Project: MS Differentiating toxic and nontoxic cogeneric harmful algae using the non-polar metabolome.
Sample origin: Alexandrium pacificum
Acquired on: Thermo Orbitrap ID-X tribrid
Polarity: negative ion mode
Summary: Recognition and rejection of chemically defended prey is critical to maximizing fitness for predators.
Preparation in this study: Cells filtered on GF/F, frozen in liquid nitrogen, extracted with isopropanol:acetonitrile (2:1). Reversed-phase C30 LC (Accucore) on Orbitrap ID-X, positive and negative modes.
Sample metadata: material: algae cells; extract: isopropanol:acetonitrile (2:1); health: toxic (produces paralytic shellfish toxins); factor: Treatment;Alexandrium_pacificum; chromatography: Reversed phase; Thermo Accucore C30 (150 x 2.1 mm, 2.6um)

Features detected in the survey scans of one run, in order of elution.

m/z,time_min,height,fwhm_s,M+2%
743.459,1.68,3.3e5,26,-
487.365,1.68,3.2e5,5,-
710.456,1.68,3.1e5,3,-
765.480,1.68,2.6e5,5,-
621.400,1.69,3.7e5,5,-
797.469,1.69,2.8e5,3,-
343.285,1.70,4.0e5,18,-
489.263,1.70,3.8e5,10,-
781.529,1.71,8.3e5,9,-
509.298,1.71,6.2e5,6,-
283.228,1.71,5.3e5,28,-
441.253,1.71,4.2e5,6,-
580.393,1.71,2.8e5,5,-
723.488,1.72,1.3e6,8,-
793.530,1.72,1.2e6,9,-
795.509,1.72,6.1e5,8,-
886.551,1.72,5.7e5,4,-
751.482,1.72,5.4e5,8,-
735.488,1.72,5.1e5,20,-
895.561,1.72,4.4e5,8,-
781.493,1.72,4.3e5,7,-
881.546,1.72,3.6e5,5,-
777.498,1.72,3.3e5,4,-
837.519,1.72,3.2e5,5,-
463.271,1.72,3.2e5,6,-
455.211,1.72,2.9e5,4,-
440.310,1.73,1.1e6,30,-
767.514,1.73,1.1e6,9,-
823.540,1.73,9.6e5,9,-
809.524,1.73,9.0e5,8,-
821.561,1.73,5.6e5,9,-
485.385,1.73,4.0e5,6,-
667.461,1.73,3.9e5,4,-
586.404,1.73,3.1e5,8,-
979.619,1.73,2.8e5,5,-
681.477,1.74,1.6e6,5,-
779.514,1.74,9.1e5,8,-
821.525,1.74,6.4e5,11,-
791.514,1.74,4.7e5,6,-
485.280,1.74,3.8e5,2,-
528.400,1.74,3.6e5,4,-
643.442,1.74,3.5e5,4,-
691.461,1.74,3.3e5,3,-
277.145,1.74,3.2e5,3,-
806.533,1.74,3.2e5,2,-
600.419,1.74,2.8e5,5,-
749.503,1.75,8.8e5,8,-
865.551,1.75,7.0e5,8,-
724.491,1.75,6.7e5,9,-
665.445,1.75,5.7e5,7,-
794.533,1.75,5.4e5,9,-
850.559,1.75,5.0e5,8,-
867.567,1.75,4.5e5,9,-
430.326,1.75,4.2e5,14,-
819.545,1.75,3.7e5,7,-
905.582,1.75,3.4e5,7,-
894.585,1.75,3.1e5,6,-
721.472,1.75,2.7e5,6,-
924.596,1.75,2.6e5,8,-
807.545,1.76,1.1e6,9,-
425.110,1.76,7.6e5,5,-
881.582,1.76,5.7e5,7,-
810.528,1.76,4.3e5,7,-
907.562,1.76,3.8e5,7,-
891.566,1.76,3.4e5,8,-
949.608,1.76,3.0e5,4,-
737.503,1.77,1.8e6,8,-
795.545,1.77,9.0e5,7,-
837.556,1.77,7.8e5,7,-
865.587,1.77,6.0e5,6,-
768.517,1.77,5.9e5,8,-
879.567,1.77,5.7e5,8,-
805.530,1.77,5.2e5,7,-
921.577,1.77,3.9e5,9,-
651.375,1.78,1.1e6,7,-
751.519,1.78,8.0e5,9,-
835.540,1.78,7.9e5,8,-
809.561,1.78,7.7e5,8,-
849.556,1.78,6.9e5,7,-
765.535,1.78,6.8e5,7,-
721.508,1.78,6.6e5,4,-
893.582,1.78,5.8e5,7,-
907.598,1.78,5.3e5,8,-
851.535,1.78,5.0e5,9,-
823.577,1.78,5.0e5,4,-
811.540,1.78,4.7e5,7,-
711.488,1.78,4.3e5,6,-
847.540,1.78,4.1e5,6,-
780.517,1.78,3.8e5,7,-
935.593,1.78,3.5e5,6,-
697.472,1.78,3.0e5,5,-
424.315,1.79,9.9e5,24,-
851.572,1.79,8.2e5,8,-
763.519,1.79,7.5e5,7,-
824.544,1.79,5.9e5,7,-
863.572,1.79,5.5e5,8,-
777.535,1.79,5.1e5,9,-
707.493,1.79,5.0e5,8,-
835.576,1.79,4.5e5,8,-
909.613,1.79,4.3e5,5,-
600.383,1.79,4.3e5,26,-
923.593,1.79,4.2e5,7,-
882.586,1.79,4.1e5,4,-
853.551,1.79,3.9e5,6,-
893.546,1.79,3.6e5,4,-
891.603,1.79,3.4e5,2,-
823.485,1.79,3.1e5,5,-
879.603,1.79,3.0e5,3,-
429.322,1.79,1.5e6,15,-
807.509,1.79,4.5e5,8,-
555.284,1.79,4.2e5,6,-
822.564,1.79,3.5e5,5,-
723.524,1.79,2.8e5,4,-
709.508,1.79,2.7e5,4,-
311.259,1.80,1.8e6,7,-
174.829,1.80,7.3e5,6,-
174.828,1.80,6.0e5,7,-
693.477,1.80,6.0e5,6,-
779.550,1.80,5.9e5,6,-
582.372,1.80,5.3e5,30,-
725.503,1.80,4.8e5,4,-
693.422,1.80,3.7e5,29,-
921.613,1.80,3.3e5,6,-
520.350,1.80,3.3e5,3,-
766.538,1.80,3.2e5,6,-
472.337,1.80,3.0e5,22,-
951.624,1.80,3.0e5,5,-
547.306,1.81,3.7e5,6,-
544.395,1.81,3.7e5,9,-
542.343,1.81,2.5e5,4,-
371.316,1.82,1.8e6,8,-
442.326,1.82,1.4e6,26,-
643.406,1.82,6.4e5,61,-
353.215,1.82,4.5e5,14,-
435.312,1.82,4.4e5,15,-
753.443,1.82,4.4e5,28,-
710.457,1.82,4.2e5,6,-
598.367,1.82,3.6e5,8,-
669.422,1.83,1.0e6,24,-
655.406,1.83,8.0e5,31,-
443.338,1.84,1.8e6,9,-
569.369,1.84,1.8e6,49,-
525.344,1.84,1.7e6,53,-
313.275,1.84,1.6e6,4,-
613.395,1.84,1.3e6,33,-
571.385,1.84,1.2e6,32,-
471.333,1.84,1.1e6,47,-
357.301,1.84,6.9e5,20,-
637.395,1.84,6.7e5,24,-
521.349,1.84,6.4e5,26,-
703.392,1.84,6.3e5,3,-
593.369,1.84,5.5e5,10,-
535.365,1.84,5.1e5,19,-
723.433,1.84,4.9e5,40,-
755.459,1.84,4.6e5,35,-
679.406,1.84,4.5e5,15,-
612.383,1.84,4.3e5,10,-
767.459,1.84,4.1e5,26,-
687.432,1.84,3.7e5,3,-
299.223,1.84,3.5e5,4,-
652.415,1.84,3.2e5,6,-
685.489,1.84,2.8e5,4,-
503.279,1.84,2.6e5,4,-
485.349,1.85,1.8e6,36,-
639.411,1.85,1.5e6,26,-
609.400,1.85,1.4e6,34,-
625.395,1.85,1.3e6,40,-
595.385,1.85,1.3e6,36,-
557.369,1.85,1.1e6,17,-
681.422,1.85,9.9e5,22,-
551.360,1.85,9.7e5,38,-
584.388,1.85,9.1e5,23,-
665.427,1.85,9.1e5,28,-
515.360,1.85,7.5e5,19,-
667.406,1.85,7.2e5,35,-
615.411,1.85,6.5e5,22,-
711.432,1.85,6.4e5,20,-
699.432,1.85,6.4e5,27,-
501.380,1.85,5.3e5,13,-
519.310,1.85,5.1e5,6,-
601.432,1.85,4.3e5,13,-
709.417,1.85,3.8e5,7,-
447.289,1.85,3.7e5,7,-
491.339,1.85,3.6e5,6,-
740.467,1.85,3.5e5,8,-
456.378,1.85,3.3e5,4,-
533.326,1.85,3.3e5,4,-
909.450,1.85,3.1e5,3,-
529.412,1.85,3.0e5,3,-
457.354,1.86,1.4e6,12,-
581.369,1.86,1.2e6,44,-
564.375,1.86,8.1e5,4,-
607.385,1.86,6.6e5,16,-
496.337,1.86,5.7e5,17,-
712.947,1.86,5.3e5,7,-
429.359,1.86,5.0e5,7,-
487.365,1.86,4.2e5,10,-
601.395,1.86,4.2e5,13,-
489.300,1.86,4.1e5,4,-
566.377,1.86,4.0e5,13,-
